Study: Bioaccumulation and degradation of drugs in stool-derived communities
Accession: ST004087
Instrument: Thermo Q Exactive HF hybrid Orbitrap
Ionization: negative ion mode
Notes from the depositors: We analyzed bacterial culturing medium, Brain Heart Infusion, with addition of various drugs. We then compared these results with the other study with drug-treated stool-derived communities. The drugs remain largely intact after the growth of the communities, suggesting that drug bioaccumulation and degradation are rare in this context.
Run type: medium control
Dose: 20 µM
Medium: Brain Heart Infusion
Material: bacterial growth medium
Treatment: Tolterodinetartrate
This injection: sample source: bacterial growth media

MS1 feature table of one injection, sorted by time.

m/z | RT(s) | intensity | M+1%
401.119 | 115 | 1.4e5 | -
328.115 | 115 | 1.2e5 | -
265.019 | 116 | 1.1e6 | 7
263.081 | 116 | 1.0e6 | 21
157.036 | 116 | 6.4e5 | -
429.145 | 116 | 6.4e5 | 18
188.092 | 116 | 6.4e5 | -
472.194 | 116 | 5.3e5 | 30
172.097 | 116 | 4.8e5 | -
296.956 | 116 | 3.4e5 | -
425.205 | 116 | 3.3e5 | -
108.019 | 116 | 2.8e5 | -
386.157 | 116 | 2.7e5 | -
311.065 | 116 | 2.7e5 | -
325.081 | 116 | 2.5e5 | -
477.197 | 116 | 2.5e5 | -
404.183 | 116 | 2.5e5 | -
124.040 | 116 | 2.5e5 | -
167.001 | 116 | 2.3e5 | -
271.111 | 116 | 2.2e5 | -
552.199 | 116 | 2.1e5 | -
113.806 | 116 | 2.0e5 | -
214.022 | 116 | 2.0e5 | -
265.065 | 116 | 1.8e5 | -
352.152 | 116 | 1.8e5 | -
180.033 | 116 | 1.8e5 | -
194.012 | 116 | 1.7e5 | -
331.022 | 116 | 1.7e5 | -
362.165 | 116 | 1.4e5 | -
430.183 | 116 | 1.4e5 | -
498.290 | 116 | 1.3e5 | -
281.025 | 116 | 1.3e5 | -
267.010 | 116 | 1.3e5 | -
368.032 | 116 | 1.3e5 | -
152.986 | 116 | 1.2e6 | -
200.092 | 116 | 6.7e5 | -
466.148 | 116 | 6.2e5 | 29
471.262 | 116 | 2.6e5 | -
363.168 | 116 | 2.1e5 | -
248.080 | 116 | 1.9e5 | -
204.070 | 116 | 1.7e5 | -
353.122 | 116 | 1.4e5 | -
135.970 | 116 | 1.3e5 | -
629.237 | 117 | 4.3e5 | 32
429.200 | 117 | 3.5e5 | 19
211.028 | 117 | 2.9e5 | -
521.225 | 117 | 2.4e5 | -
494.179 | 117 | 2.2e5 | -
192.023 | 117 | 1.4e5 | -
291.102 | 117 | 1.4e5 | -
61.987 | 117 | 6.1e5 | -
293.115 | 117 | 4.3e5 | -
572.273 | 117 | 1.5e5 | -
201.088 | 117 | 1.2e6 | 10
174.040 | 117 | 3.5e5 | -
315.081 | 117 | 2.4e5 | -
390.240 | 117 | 2.1e5 | -
602.321 | 117 | 1.7e5 | -
639.316 | 117 | 1.3e5 | -
202.072 | 118 | 5.3e5 | -
570.351 | 118 | 2.9e5 | 29
173.071 | 118 | 2.3e5 | -
185.056 | 118 | 2.2e5 | -
252.948 | 118 | 1.9e5 | -
181.098 | 118 | 1.6e5 | -
323.092 | 118 | 1.4e5 | -
154.980 | 118 | 3.3e5 | -
290.071 | 118 | 3.3e5 | -
311.140 | 118 | 3.1e5 | 21
275.059 | 118 | 1.8e5 | -
257.089 | 118 | 1.8e5 | -
381.152 | 118 | 1.6e5 | -
473.277 | 118 | 1.2e5 | -
225.061 | 119 | 1.0e6 | 8
255.072 | 119 | 9.5e5 | 10
71.013 | 119 | 3.7e5 | -
213.034 | 119 | 3.1e5 | -
131.034 | 119 | 2.5e5 | -
114.055 | 119 | 2.3e5 | -
271.130 | 119 | 1.7e5 | -
163.061 | 119 | 1.5e5 | -
182.068 | 119 | 1.4e5 | -
158.045 | 119 | 1.1e6 | -
338.110 | 119 | 8.6e5 | 11
313.114 | 119 | 7.8e5 | -
113.024 | 119 | 5.1e5 | -
283.120 | 119 | 3.4e5 | 19
219.077 | 119 | 3.3e5 | -
477.247 | 119 | 2.7e5 | -
296.100 | 119 | 2.7e5 | -
378.217 | 119 | 2.6e5 | 20
522.304 | 119 | 2.6e5 | 22
439.293 | 119 | 2.5e5 | 29
198.077 | 119 | 2.4e5 | -
187.018 | 119 | 1.7e5 | -
554.272 | 119 | 1.3e5 | -
241.083 | 119 | 9.9e5 | 12
456.233 | 119 | 3.7e5 | 25
275.071 | 119 | 2.1e5 | -
98.035 | 119 | 2.0e5 | -
